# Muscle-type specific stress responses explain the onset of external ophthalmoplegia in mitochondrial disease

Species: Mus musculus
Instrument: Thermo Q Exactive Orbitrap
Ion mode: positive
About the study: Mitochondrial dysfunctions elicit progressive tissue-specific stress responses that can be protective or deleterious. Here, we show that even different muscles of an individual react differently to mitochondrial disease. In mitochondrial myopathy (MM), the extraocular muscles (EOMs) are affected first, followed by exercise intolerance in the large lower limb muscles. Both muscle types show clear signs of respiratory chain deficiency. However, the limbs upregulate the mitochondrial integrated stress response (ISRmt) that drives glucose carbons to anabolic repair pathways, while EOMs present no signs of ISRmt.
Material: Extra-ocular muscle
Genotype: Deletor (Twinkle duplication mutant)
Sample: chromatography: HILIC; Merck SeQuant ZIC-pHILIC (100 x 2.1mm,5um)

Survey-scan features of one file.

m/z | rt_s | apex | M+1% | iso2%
182.081 | 281 | 2.1e5 | - | -
162.112 | 281 | 2.0e5 | - | -
171.102 | 281 | 1.9e5 | - | -
246.114 | 281 | 1.9e5 | - | -
181.064 | 281 | 1.9e5 | - | -
157.097 | 281 | 1.8e5 | - | -
204.087 | 281 | 1.8e5 | - | -
175.108 | 281 | 1.8e5 | - | -
185.117 | 281 | 1.6e5 | - | -
245.150 | 281 | 1.6e5 | - | -
214.180 | 281 | 1.6e5 | - | -
331.002 | 281 | 1.4e5 | - | -
211.133 | 281 | 1.4e5 | - | -
320.145 | 281 | 1.4e5 | - | -
264.124 | 281 | 1.4e5 | - | -
182.154 | 281 | 1.3e5 | - | -
191.128 | 281 | 1.3e5 | - | -
142.072 | 281 | 1.3e5 | - | -
284.331 | 281 | 1.3e5 | - | -
165.091 | 281 | 1.3e5 | - | -
186.076 | 281 | 1.2e5 | - | -
188.092 | 281 | 1.2e5 | - | -
382.179 | 281 | 1.2e5 | - | -
85.028 | 281 | 1.2e5 | - | -
55.029 | 281 | 1.1e5 | - | -
236.150 | 281 | 1.1e5 | - | -
129.055 | 281 | 1.1e5 | - | -
214.099 | 281 | 1.1e5 | - | -
179.074 | 281 | 1.1e5 | - | -
204.069 | 281 | 1.1e5 | - | -
171.138 | 281 | 1.0e5 | - | -
284.162 | 281 | 1.0e5 | - | -
228.123 | 281 | 1.0e5 | - | -
332.185 | 281 | 1.0e5 | - | -
186.185 | 281 | 9.9e4 | - | -
100.112 | 281 | 9.4e4 | - | -
400.244 | 281 | 9.3e4 | - | -
267.159 | 281 | 9.2e4 | - | -
159.113 | 281 | 8.9e4 | - | -
164.070 | 281 | 8.8e4 | - | -
197.092 | 281 | 8.8e4 | - | -
168.138 | 281 | 8.8e4 | - | -
323.181 | 282 | 4.8e5 | - | -
461.210 | 282 | 4.6e5 | 25 | -
137.081 | 282 | 1.9e5 | - | -
391.284 | 282 | 1.4e5 | - | -
265.176 | 282 | 1.0e5 | - | -
153.091 | 282 | 9.6e4 | - | -
143.107 | 285 | 1.0e5 | - | -
305.124 | 285 | 9.9e4 | - | -
288.253 | 285 | 9.8e4 | - | -
220.127 | 287 | 3.8e5 | - | -
240.102 | 287 | 1.5e5 | - | -
99.055 | 287 | 1.4e5 | - | -
206.102 | 287 | 9.4e4 | - | -
58.065 | 288 | 3.2e5 | - | -
139.018 | 288 | 1.7e5 | - | -
246.134 | 288 | 9.4e4 | - | -
258.279 | 289 | 2.1e5 | - | -
216.159 | 289 | 1.1e5 | - | -
122.081 | 290 | 1.8e5 | - | -
73.065 | 290 | 1.8e5 | - | -
85.028 | 290 | 1.4e5 | - | -
233.152 | 290 | 1.2e5 | - | -
110.060 | 291 | 4.0e5 | - | -
59.073 | 291 | 1.3e5 | - | -
342.202 | 291 | 9.3e4 | - | -
402.358 | 293 | 1.0e5 | - | -
182.048 | 294 | 3.6e5 | - | -
232.166 | 294 | 2.7e5 | - | -
173.081 | 294 | 2.3e5 | - | -
98.060 | 294 | 2.0e5 | - | -
158.092 | 294 | 2.0e5 | - | -
276.127 | 294 | 1.7e5 | - | -
205.118 | 294 | 1.2e5 | - | -
89.071 | 294 | 1.2e5 | - | -
201.112 | 294 | 1.0e5 | - | -
140.071 | 294 | 8.7e4 | - | -
59.061 | 295 | 7.3e5 | - | -
97.040 | 295 | 5.0e5 | - | -
149.117 | 295 | 3.8e5 | - | -
143.070 | 295 | 3.1e5 | - | -
146.081 | 295 | 2.9e5 | - | -
189.087 | 295 | 2.0e5 | - | -
131.162 | 295 | 1.6e5 | - | -
118.091 | 295 | 1.6e5 | - | -
127.087 | 295 | 1.5e5 | - | -
149.023 | 295 | 1.5e5 | - | -
120.066 | 295 | 1.4e5 | - | -
255.145 | 295 | 1.0e5 | - | -
100.039 | 295 | 1.0e5 | - | -
232.170 | 295 | 1.0e5 | - | -
261.181 | 296 | 1.6e5 | - | -
234.077 | 297 | 3.0e5 | - | -
419.131 | 297 | 2.8e5 | - | -
310.128 | 297 | 2.6e5 | - | -
151.116 | 297 | 2.5e5 | - | -
419.315 | 297 | 1.8e5 | - | -
177.087 | 297 | 1.7e5 | - | -
247.115 | 297 | 1.4e5 | - | -
195.088 | 297 | 1.4e5 | - | -
274.165 | 297 | 1.1e5 | - | -
113.035 | 298 | 1.9e5 | - | -
315.158 | 300 | 1.0e5 | - | -
328.139 | 301 | 5.8e5 | 18 | -
253.128 | 301 | 4.8e5 | - | -
376.233 | 302 | 5.9e5 | 25 | -
178.053 | 302 | 5.6e5 | - | -
185.092 | 302 | 1.3e5 | - | -
299.258 | 302 | 9.6e4 | - | -
191.103 | 302 | 9.2e4 | - | -
139.131 | 304 | 9.7e5 | - | -
327.008 | 304 | 4.3e5 | - | -
103.050 | 304 | 3.7e5 | - | -
245.124 | 304 | 1.5e5 | - | -
276.144 | 304 | 1.1e5 | - | -
59.061 | 305 | 8.2e5 | - | -
252.108 | 305 | 2.1e5 | - | -
168.033 | 305 | 1.8e5 | - | -
171.076 | 307 | 2.0e6 | 8 | -
230.139 | 307 | 1.3e6 | - | -
271.042 | 307 | 1.1e5 | - | -
136.022 | 309 | 3.2e5 | - | -
121.101 | 309 | 1.2e5 | - | -
59.061 | 310 | 8.8e5 | - | -
119.070 | 310 | 3.1e5 | - | -
231.142 | 310 | 2.0e5 | - | -
112.039 | 310 | 1.7e5 | - | -
279.159 | 310 | 1.4e5 | - | -
115.050 | 310 | 1.1e5 | - | -
176.128 | 310 | 1.0e5 | - | -
262.165 | 310 | 9.6e4 | - | -
69.045 | 311 | 1.6e6 | - | -
136.057 | 311 | 3.8e5 | - | -
179.118 | 311 | 2.7e5 | - | -
166.079 | 311 | 2.4e5 | - | -
290.135 | 311 | 9.6e4 | - | -
130.086 | 312 | 9.8e5 | - | -
160.062 | 312 | 2.1e5 | - | -
294.100 | 312 | 1.5e5 | - | -
230.175 | 312 | 1.4e5 | - | -
89.060 | 312 | 1.2e5 | - | -
267.639 | 312 | 1.1e5 | - | -
382.146 | 312 | 9.7e4 | - | -
268.128 | 314 | 4.7e5 | - | -
167.091 | 314 | 4.5e5 | - | -
268.220 | 314 | 3.6e5 | - | -
301.140 | 314 | 3.2e5 | - | -
136.056 | 314 | 3.1e5 | - | -
132.077 | 314 | 1.8e5 | - | -
306.264 | 314 | 1.2e5 | - | -
169.122 | 314 | 1.2e5 | - | -
117.091 | 314 | 1.1e5 | - | -
366.121 | 314 | 8.9e4 | - | -
276.180 | 315 | 1.2e6 | 21 | -
461.181 | 315 | 4.3e5 | 24 | -
67.025 | 315 | 4.2e5 | - | -
119.035 | 315 | 2.8e5 | - | -
73.028 | 315 | 2.2e5 | - | -
61.029 | 315 | 1.9e5 | - | -
178.072 | 315 | 1.7e5 | - | -
133.049 | 315 | 1.5e5 | - | -
506.236 | 315 | 1.5e5 | - | -
71.013 | 315 | 1.5e5 | - | -
107.070 | 315 | 1.4e5 | - | -
257.113 | 315 | 1.4e5 | - | -
64.016 | 315 | 1.3e5 | - | -
73.028 | 315 | 1.3e5 | - | -
57.033 | 315 | 1.0e5 | - | -
243.159 | 315 | 9.2e4 | - | -
71.012 | 315 | 9.1e4 | - | -
141.113 | 316 | 1.0e6 | - | -
142.086 | 316 | 9.5e5 | - | -
147.065 | 316 | 7.7e5 | - | -
86.096 | 316 | 6.9e5 | - | -
215.139 | 316 | 6.8e5 | - | -
160.097 | 316 | 6.3e5 | - | -
241.204 | 316 | 4.5e5 | - | -
136.058 | 316 | 4.1e5 | - | -
173.092 | 316 | 3.7e5 | - | -
136.022 | 316 | 3.6e5 | - | -
183.102 | 316 | 3.1e5 | - | -
167.107 | 316 | 2.3e5 | - | -
272.096 | 316 | 2.2e5 | - | -
87.044 | 316 | 2.1e5 | - | -
103.039 | 316 | 2.0e5 | - | -
262.116 | 316 | 2.0e5 | - | -
169.086 | 316 | 1.9e5 | - | -
125.060 | 316 | 1.5e5 | - | -
195.138 | 316 | 1.3e5 | - | -
156.102 | 316 | 1.2e5 | - | -
260.150 | 316 | 1.2e5 | - | -
61.028 | 316 | 1.1e5 | - | -
199.169 | 316 | 9.7e4 | - | -
164.092 | 317 | 9.0e5 | - | -
251.185 | 317 | 2.9e5 | - | -
197.092 | 317 | 1.4e5 | - | -
85.040 | 317 | 1.3e5 | - | -
223.048 | 317 | 1.3e5 | - | -
268.455 | 317 | 9.9e4 | - | -
